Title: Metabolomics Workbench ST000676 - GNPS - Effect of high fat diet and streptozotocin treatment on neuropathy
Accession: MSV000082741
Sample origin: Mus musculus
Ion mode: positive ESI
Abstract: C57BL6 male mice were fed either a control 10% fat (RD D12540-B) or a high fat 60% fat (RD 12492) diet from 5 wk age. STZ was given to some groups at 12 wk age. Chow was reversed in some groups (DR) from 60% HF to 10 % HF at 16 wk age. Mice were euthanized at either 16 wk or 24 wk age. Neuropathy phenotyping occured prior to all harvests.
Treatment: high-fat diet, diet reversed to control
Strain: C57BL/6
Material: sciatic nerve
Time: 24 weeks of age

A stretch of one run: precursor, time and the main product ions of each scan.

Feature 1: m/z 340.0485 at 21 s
179.0394  100, 177.0420  36, 181.0363  32, 287.0443  15, 88.0634  11, 71.0376  10, 285.0453  9, 340.0457  8, 232.0425  7, 234.0397  6, 90.0615  6, 73.0351  5

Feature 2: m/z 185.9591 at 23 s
185.9557  100, 109.9227  7, 126.0209  6, 123.0805  4, 133.1071  3, 126.0287  2, 106.0704  2, 127.0684  1

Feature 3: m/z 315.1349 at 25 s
116.8896  100, 150.9752  58, 255.1105  47, 114.8929  45, 136.9419  43, 214.8644  39, 297.1218  38, 216.8654  35, 255.0435  27, 233.0188  26, 166.9479  23, 233.0534  19, 138.9338  17, 227.1206  14, 118.8863  12, 241.1131  12, 232.9797  12, 112.9012  10, 298.1659  10, 297.2016  10, 154.1347  9, 240.9980  9

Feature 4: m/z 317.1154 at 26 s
136.9397  100, 218.9428  42, 234.9173  24, 317.1126  8

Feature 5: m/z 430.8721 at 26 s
234.9171  100, 136.9398  90, 332.8948  74, 430.8719  26

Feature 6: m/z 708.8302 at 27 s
610.8522  100, 708.8287  90, 512.8754  72, 332.8948  54, 316.9199  44, 414.9003  42, 234.9171  38, 528.8528  15, 136.9392  13, 218.9435  12, 430.8731  8

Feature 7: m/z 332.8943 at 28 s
136.9393  100, 234.9166  74, 332.8954  32

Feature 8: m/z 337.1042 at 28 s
337.1003  100, 138.9382  14, 236.9157  10, 238.9147  9, 176.8753  6, 178.8752  6, 292.8783  5, 136.9373  5, 140.9362  4, 194.9048  4, 96.9283  2, 238.9400  2, 94.9296  2, 59.0615  2, 277.0560  2, 239.0682  1, 112.8961  1, 239.0991  1, 320.1655  1, 136.9728  1, 136.9807  1, 255.1532  1

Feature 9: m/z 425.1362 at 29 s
425.1350  100, 423.7871  8

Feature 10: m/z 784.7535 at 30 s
398.2281  100, 453.1720  80, 425.1266  67, 740.9354  66, 399.1823  62, 724.8571  46, 724.9122  46, 686.9264  45, 294.8719  44, 626.7720  34, 596.9762  34, 112.8960  33, 724.7297  28, 397.1714  27, 687.0762  27, 364.8434  26, 316.9197  24, 427.1164  21, 426.1485  21, 392.8975  20, 340.9302  19, 724.8314  19

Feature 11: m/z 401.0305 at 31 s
401.0273  100, 136.9383  73, 319.1013  42, 303.0487  33, 341.0047  32, 303.0971  26, 176.8750  9, 220.9393  9, 138.9376  8, 345.1541  8, 236.9165  7, 340.8774  7, 302.9378  7, 303.1381  7, 302.9097  7, 219.1668  6, 160.8982  5, 119.0837  5, 318.9141  5, 234.9147  5, 341.0606  5, 341.0898  4

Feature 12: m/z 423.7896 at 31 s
325.1711  100, 326.2072  93, 363.1010  60, 266.1641  52, 326.2150  48, 326.0766  43, 136.9355  31, 364.2113  15, 239.1479  12
